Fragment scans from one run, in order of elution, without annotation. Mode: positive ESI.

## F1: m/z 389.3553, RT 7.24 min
mz,intensity
99.0654,77
118.9457,95
127.0619,64
135.1403,67
136.9623,89
193.0022,99
215.0753,69
275.1041,74
351.1005,70
387.3785,100

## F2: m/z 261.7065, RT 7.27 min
mz,intensity
97.0357,47
118.9450,48
136.9620,100
138.9712,49
143.0745,59
156.1207,57
175.1833,59
198.0376,47
234.1300,51
244.9985,47

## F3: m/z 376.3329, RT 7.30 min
mz,intensity
105.0229,62
125.0878,100
136.1452,71
137.1283,75
143.1037,79
175.1454,55
182.1565,60
204.1399,49
318.2573,51
376.3326,77

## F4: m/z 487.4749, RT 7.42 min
mz,intensity
194.1622,3
202.1285,4
239.1916,3
293.2416,3
293.7118,3
367.2831,3
429.3718,3
445.3710,3
447.3971,3
487.4746,100

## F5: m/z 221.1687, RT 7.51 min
mz,intensity
116.9569,32
120.0784,34
121.1484,34
131.0327,100
133.1301,31
134.0780,41
191.1655,31
194.0910,52
206.0969,72
209.1702,32

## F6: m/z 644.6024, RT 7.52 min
mz,intensity
104.1297,37
105.1319,7
132.1331,14
290.2765,8
376.3310,29
377.3217,16
388.3327,8
453.3730,7
587.4968,8
644.5990,100

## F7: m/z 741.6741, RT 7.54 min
mz,intensity
374.3862,14
375.3310,12
376.3307,94
377.3310,11
378.3308,13
388.3331,100
389.3399,30
393.3348,11
403.3712,12
404.3663,10

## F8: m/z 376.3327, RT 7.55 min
mz,intensity
136.1400,83
143.1144,40
164.1458,36
173.1449,31
195.1712,33
196.1875,30
204.1495,46
264.1813,100
316.2921,32
376.3366,85

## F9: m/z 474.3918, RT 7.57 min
mz,intensity
202.1722,79
207.1090,63
220.1793,52
238.1973,66
239.2100,48
347.2953,34
362.2432,64
363.2401,33
414.3582,85
474.3906,100

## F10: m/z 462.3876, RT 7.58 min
mz,intensity
137.0910,77
141.0343,61
178.1667,53
190.1663,84
205.0979,54
208.1761,68
287.1714,68
290.1995,85
403.3565,71
462.3866,100

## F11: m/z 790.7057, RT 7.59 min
mz,intensity
165.1334,14
326.2935,15
388.3333,100
389.3406,18
403.3663,28
420.7662,14
421.3801,15
423.4203,17
425.3617,31
463.4305,15

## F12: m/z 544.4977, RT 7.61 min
mz,intensity
234.2047,27
274.2097,37
302.2780,33
312.2480,28
388.3360,25
474.3956,27
485.4098,100
486.4091,45
487.4171,33
488.4087,29

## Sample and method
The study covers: Acropora, Porites
Mass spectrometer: maXis
Study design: Coral holobionts on remote reef islands were sampled along transects across the interface with competing algae or other corals. Samples A to E run from coral, through the interaction zone, into the competitor. The study tests how self versus non-self interactions change the coral metabolome.
Material: coral or algae tissue disc
Transect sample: B
Setting: Vostok island
Extract: 70% methanol
Method: maXis qTOF positive mode
Study: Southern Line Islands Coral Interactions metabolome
